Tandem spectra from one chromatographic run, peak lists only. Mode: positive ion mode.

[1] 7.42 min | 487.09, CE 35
Mass  I
399.14  44
400.08  83
401.06  1000
470.83  119

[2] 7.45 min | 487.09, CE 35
Mass  I
398.97  69
400.21  115
401.10  1000
418.48  36
470.90  133
471.99  33

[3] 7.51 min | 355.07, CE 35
Mass  I
266.98  1000
285.06  152
339.20  45

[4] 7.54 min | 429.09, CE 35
Mass  I
318.96  65
341.07  1000
358.65  125

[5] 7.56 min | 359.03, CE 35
Mass  I
265.08  39
268.07  79
269.10  193
270.05  237
271.08  83
278.94  30
286.95  30
288.04  42
327.07  101
341.04  1000
341.92  75
342.90  59
359.05  45

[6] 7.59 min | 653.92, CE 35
Mass  I
355.03  62
388.97  61
402.26  118
446.35  100
520.92  137
538.95  643
539.98  412
542.18  77
556.91  67
558.88  1000
559.86  659
560.52  174
565.28  71
576.59  140
581.45  80
601.00  65
611.95  127
616.85  93
617.95  58
634.69  503
635.71  316
637.01  157

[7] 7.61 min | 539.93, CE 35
Mass  I
445.13  56
445.91  183
522.38  318
523.00  1000

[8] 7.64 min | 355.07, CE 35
Mass  I
267.05  1000
284.97  181
339.16  40

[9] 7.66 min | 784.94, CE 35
Mass  I
474.28  68
554.52  137
576.91  103
597.13  141
616.99  87
668.73  71
669.87  522
670.89  678
687.98  94
688.98  170
689.95  363
690.89  1000
707.49  68
708.74  109
710.65  79
726.94  64
740.57  84
749.33  114
758.64  82
765.86  471
766.99  569
767.82  197

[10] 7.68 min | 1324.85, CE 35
Mass  I
876.96  126
917.00  67
970.73  103
981.99  79
1060.03  161
1078.00  154
1097.03  60
1174.09  85
1190.48  53
1209.94  258
1230.71  1000
1243.16  47
1248.72  114
1290.66  43
1305.66  102
1306.56  73

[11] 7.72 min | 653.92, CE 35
Mass  I
221.29  245
301.91  139
357.18  142
427.08  107
446.16  149
465.92  123
506.08  88
517.09  142
520.94  89
522.97  131
539.05  1000
539.98  672
557.00  339
559.06  874
560.08  987
576.41  179
578.04  179
611.88  178
617.43  105
635.03  912
636.04  618
637.13  476

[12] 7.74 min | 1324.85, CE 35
Mass  I
971.06  287
1060.54  75
1064.78  428
1096.01  141
1097.92  53
1136.92  195
1150.62  349
1154.31  68
1158.44  48
1174.59  70
1188.31  53
1188.96  83
1191.74  497
1209.77  506
1229.99  1000
1230.81  631
1247.55  97
1288.98  128
1306.88  196

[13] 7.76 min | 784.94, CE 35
Mass  I
555.82  40
557.30  92
559.01  52
561.97  32
597.05  44
649.06  37
651.49  49
652.63  52
669.83  217
671.04  445
686.50  94
687.84  38
688.78  119
689.83  262
691.04  1000
708.74  150
740.75  133
742.10  65
765.62  322
766.43  112
767.08  444
785.19  34

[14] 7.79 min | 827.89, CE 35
Mass  I
558.06  41
566.88  36
586.82  70
621.30  123
696.11  36
698.04  318
713.53  131
714.24  292
714.95  614
715.64  137
731.99  191
732.98  207
733.71  216
734.75  968
752.57  235
770.68  55
784.89  35
791.65  269
792.91  99
809.33  139
810.62  1000
811.70  768

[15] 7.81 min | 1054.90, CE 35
Mass  I
794.62  66
867.02  42
884.84  55
940.19  102
941.05  99
959.58  48
960.79  1000
978.76  313

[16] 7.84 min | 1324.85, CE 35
Mass  I
880.12  44
894.91  42
981.20  60
1064.81  99
1077.64  44
1083.16  67
1094.57  152
1096.97  38
1174.13  188
1188.70  203
1193.00  58
1209.87  69
1210.47  40
1213.49  76
1229.00  55
1229.75  481
1230.65  1000
1248.15  102
1248.91  344
1250.60  86
1269.93  53
1306.89  68

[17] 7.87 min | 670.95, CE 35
Mass  I
410.87  62
475.72  93
483.26  37
484.92  31
487.04  47
505.22  53
555.95  137
556.98  138
576.08  161
577.04  1000
594.59  226
608.03  64
611.73  40
612.46  31
622.17  33
627.20  36
650.78  34
652.94  269
655.08  77
670.91  39

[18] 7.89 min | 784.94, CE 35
Mass  I
560.84  44
577.24  41
597.53  44
598.78  43
617.05  61
618.96  60
627.03  75
669.93  520
670.99  359
687.59  97
689.79  251
690.93  1000
698.03  49
708.72  274
710.86  45
713.28  62
740.75  102
757.89  99
765.83  199
766.61  138
767.25  152
768.02  52

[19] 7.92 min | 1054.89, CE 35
Mass  I
794.92  36
866.93  115
888.84  38
921.12  39
940.04  84
960.70  1000
978.84  433

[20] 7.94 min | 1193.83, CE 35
Mass  I
928.63  44
933.86  76
965.10  169
984.66  260
985.73  40
999.90  65
1005.80  89
1023.64  161
1044.41  50
1056.70  95
1078.52  246
1079.92  119
1096.70  115
1098.83  1000
1099.75  253
1118.07  252
1134.75  130
1157.25  88
1158.96  99
1176.77  40
1193.99  140

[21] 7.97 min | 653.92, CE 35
Mass  I
266.27  47
279.32  51
394.06  88
415.06  48
470.83  106
482.69  88
516.90  56
522.76  58
539.07  644
539.98  807
556.83  96
558.92  1000
560.09  612
561.89  47
576.58  233
599.76  60
609.15  127
611.95  116
617.84  110
634.84  509
636.19  451
637.19  138

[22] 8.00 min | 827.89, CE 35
Mass  I
545.12  53
599.01  84
641.07  102
692.04  96
693.26  95
696.23  103
697.42  462
698.15  107
713.75  222
714.90  443
731.69  73
732.96  182
733.88  164
734.98  1000
752.02  111
752.84  184
784.73  69
791.75  264
792.40  92
809.88  381
810.73  980
811.69  811

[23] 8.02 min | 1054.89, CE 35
Mass  I
794.61  73
867.03  90
884.72  37
939.81  37
940.77  96
960.73  1000
978.64  477

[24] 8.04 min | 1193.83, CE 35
Mass  I
497.32  51
602.74  81
803.15  95
921.28  147
932.62  96
942.89  199
964.95  182
984.71  68
1006.15  311
1074.55  47
1078.98  174
1079.72  232
1099.17  386
1099.82  1000
1117.58  46
1119.06  138
1135.04  69
1149.06  204
1157.17  139
1174.79  219
1176.23  101

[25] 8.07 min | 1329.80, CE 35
Mass  I
934.84  74
966.89  91
975.17  213
1082.42  95
1100.34  179
1121.11  84
1140.69  80
1196.89  171
1198.08  154
1214.92  453
1215.66  55
1231.81  68
1234.93  1000
1235.68  53
1310.47  189
1311.50  129
1314.22  303

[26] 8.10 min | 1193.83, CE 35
Mass  I
799.44  216
890.99  101
1004.57  65
1028.03  187
1041.46  204
1057.16  163
1061.66  231
1078.68  1000
1079.99  133
1098.17  267
1098.88  477
1099.88  614
1117.49  160
1174.98  214
1175.64  51

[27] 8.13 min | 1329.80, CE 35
Mass  I
784.94  68
910.82  128
952.72  223
1068.73  95
1083.31  133
1099.99  489
1100.97  225
1120.84  107
1199.11  157
1215.01  786
1215.92  354
1234.47  1000
1235.69  320
1271.35  117
1310.84  175

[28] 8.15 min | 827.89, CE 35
Mass  I
641.29  60
662.86  60
696.94  96
697.89  273
713.84  382
714.92  929
715.92  132
727.92  53
733.15  99
734.08  367
734.90  1000
753.01  66
757.16  62
770.23  92
784.16  65
791.99  312
793.17  132
800.64  76
809.83  680
810.85  738
811.75  607
827.56  155

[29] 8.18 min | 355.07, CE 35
Mass  I
267.01  1000
284.84  176
339.07  37

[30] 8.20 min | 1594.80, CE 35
Mass  I
1346.41  290
1366.42  293
1500.74  1000

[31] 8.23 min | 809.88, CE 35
Mass  I
716.76  138
792.02  1000
792.90  742
809.64  190

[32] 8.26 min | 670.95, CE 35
Mass  I
428.85  30
438.64  34
449.38  43
460.76  33
466.19  33
502.86  54
557.03  115
575.36  129
576.74  1000
577.50  108
594.77  159
612.21  51
613.21  43
626.89  48
652.81  367
653.92  41
655.07  69

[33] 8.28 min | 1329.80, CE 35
Mass  I
954.63  54
1100.59  52
1140.60  98
1142.04  250
1177.21  42
1192.97  216
1196.79  109
1197.55  74
1214.75  413
1234.82  1000
1236.07  350
1254.87  126
1256.41  110
1257.67  84
1310.86  92

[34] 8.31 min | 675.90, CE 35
Mass  I
544.83  97
561.29  190
561.92  170
562.96  33
579.66  34
580.84  1000
581.94  291
598.54  446
599.53  83
657.04  102
657.84  34
658.68  151

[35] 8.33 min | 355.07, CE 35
Mass  I
267.06  1000
284.92  173
339.16  44

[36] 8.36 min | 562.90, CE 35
Mass  I
469.10  55
475.13  57
544.98  1000
562.75  158

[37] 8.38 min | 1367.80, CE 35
Mass  I
865.41  44
1025.11  101
1103.22  65
1106.43  47
1177.88  89
1179.94  240
1200.80  120
1202.70  43
1234.97  33
1239.05  123
1252.64  389
1253.74  152
1270.63  30
1272.85  1000
1273.65  572
1290.60  87
1292.20  119
1348.72  93

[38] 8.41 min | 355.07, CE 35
Mass  I
267.02  1000
284.91  171
339.16  49

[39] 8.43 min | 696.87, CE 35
Mass  I
582.82  54
584.95  143
586.94  30
602.26  109
602.87  1000
604.91  30
619.82  33
678.82  498
696.79  117

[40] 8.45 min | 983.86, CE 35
Mass  I
620.80  96
677.18  134
741.10  109
742.97  73
752.65  98
809.28  68
841.23  79
850.87  328
868.96  376
869.87  806
883.56  89
888.83  650
889.86  1000
907.26  311
923.96  166
925.76  78
946.95  395
963.98  101
965.03  243
966.72  272
967.36  163
974.38  117

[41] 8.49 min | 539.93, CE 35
Mass  I
445.16  32
445.98  123
522.85  1000
539.93  45

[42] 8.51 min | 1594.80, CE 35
Mass  I
1291.05  1000
1500.32  647

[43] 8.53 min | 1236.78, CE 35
Mass  I
717.21  49
990.64  349
992.96  204
1007.39  47
1008.09  68
1008.90  35
1010.58  130
1011.43  55
1028.87  72
1048.54  52
1086.26  143
1086.87  532
1100.82  33
1104.22  200
1104.97  437
1121.87  51
1122.61  53
1142.74  1000
1143.36  39
1160.66  53
1200.18  156

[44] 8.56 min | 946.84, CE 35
Mass  I
681.17  49
735.08  84
757.94  51
758.93  53
776.95  106
798.80  65
803.29  52
806.89  63
810.92  742
814.94  116
827.94  82
828.85  104
832.34  202
833.16  89
835.05  98
852.17  301
852.84  1000
871.14  89
910.09  70
927.52  147
929.00  105
929.98  83

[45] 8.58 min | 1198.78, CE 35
Mass  I
789.89  76
917.11  96
939.11  93
951.45  103
969.88  80
988.08  103
990.10  91
1009.72  59
1010.63  512
1032.29  63
1065.75  122
1066.87  70
1067.88  81
1082.33  73
1084.05  90
1084.79  240
1102.48  95
1103.78  319
1104.75  1000
1122.26  67
1123.00  141
1162.29  61

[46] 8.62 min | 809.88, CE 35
Mass  I
717.00  146
791.85  1000
792.83  973
809.73  222

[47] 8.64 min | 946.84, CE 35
Mass  I
658.55  89
704.82  64
718.72  139
738.03  71
746.14  72
759.07  150
796.06  108
810.65  866
811.34  126
815.13  96
830.83  67
832.58  223
843.35  87
850.91  146
852.12  413
852.80  1000
869.96  208
870.85  203
871.63  77
928.29  124
929.11  196
947.24  59

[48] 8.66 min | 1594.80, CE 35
Mass  I
1240.56  520
1407.86  1000
1499.52  633
1518.46  738
1576.65  670

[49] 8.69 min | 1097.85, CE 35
Mass  I
723.22  53
814.78  31
852.84  49
908.77  116
909.85  33
917.05  37
932.72  39
982.77  258
1000.73  31
1002.77  1000
1003.81  280
1016.90  50
1079.07  43
1079.70  38

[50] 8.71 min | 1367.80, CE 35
Mass  I
1113.84  74
1118.97  34
1124.65  34
1125.70  59
1178.71  104
1197.08  209
1197.68  150
1234.82  49
1235.50  54
1252.99  135
1272.86  1000
1273.80  347
1309.08  111
1330.07  56
1334.15  66

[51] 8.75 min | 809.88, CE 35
Mass  I
716.32  30
717.04  98
774.91  46
792.01  1000
792.92  921
809.78  246

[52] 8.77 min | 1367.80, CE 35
Mass  I
1087.03  50
1120.92  61
1139.08  364
1162.91  50
1178.85  141
1179.83  89
1196.93  103
1198.28  101
1200.60  89
1231.68  68
1234.38  50
1235.21  51
1250.72  50
1252.86  723
1253.85  73
1272.86  1000
1273.76  232
1289.55  30
1351.86  55

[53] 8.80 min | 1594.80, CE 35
Mass  I
1407.10  564
1480.78  1000
1500.68  296

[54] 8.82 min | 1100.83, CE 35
Mass  I
655.19  33
914.88  235
932.88  76
954.78  43
966.83  64
987.63  57
988.55  126
1005.41  75
1007.09  88
1008.05  304
1008.93  1000
1025.89  82
1083.64  140
1084.69  65

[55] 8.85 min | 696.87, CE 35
Mass  I
583.04  38
584.83  116
586.96  31
602.08  100
602.93  1000
620.07  46
678.72  465
696.75  102

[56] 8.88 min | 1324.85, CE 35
Mass  I
861.93  44
970.89  32
1043.15  43
1064.86  112
1078.00  80
1096.85  39
1136.97  274
1174.07  35
1210.63  134
1227.16  58
1229.85  165
1230.77  1000
1246.44  43
1248.72  61
1249.34  94
1250.52  91
1267.02  47
1305.77  141

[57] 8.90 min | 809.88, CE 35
Mass  I
717.06  127
791.90  986
792.83  1000
793.72  42
809.74  244

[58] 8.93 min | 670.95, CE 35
Mass  I
351.95  40
402.38  38
413.13  36
427.70  34
428.81  48
505.04  188
515.12  51
520.17  56
523.33  37
556.94  103
558.94  51
575.27  33
576.14  385
577.01  1000
594.83  237
613.23  61
626.94  89
653.08  321
653.94  123
655.10  34

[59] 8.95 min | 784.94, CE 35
Mass  I
581.16  66
597.08  55
618.90  43
669.86  312
670.76  158
671.38  55
682.31  65
688.94  188
689.95  222
690.95  1000
708.61  384
710.02  69
740.75  155
765.94  242
767.00  273
768.13  69
782.56  38

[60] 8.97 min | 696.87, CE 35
Mass  I
583.10  32
585.01  94
602.81  1000
678.85  404
696.81  98

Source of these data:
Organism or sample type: Homo sapiens
Instrument: Thermo LTQ XL
Material: sweat
Treatment: exercise on treadmill
Method: gel loaded with 2ug_Protein
Fraction: gel slice K
This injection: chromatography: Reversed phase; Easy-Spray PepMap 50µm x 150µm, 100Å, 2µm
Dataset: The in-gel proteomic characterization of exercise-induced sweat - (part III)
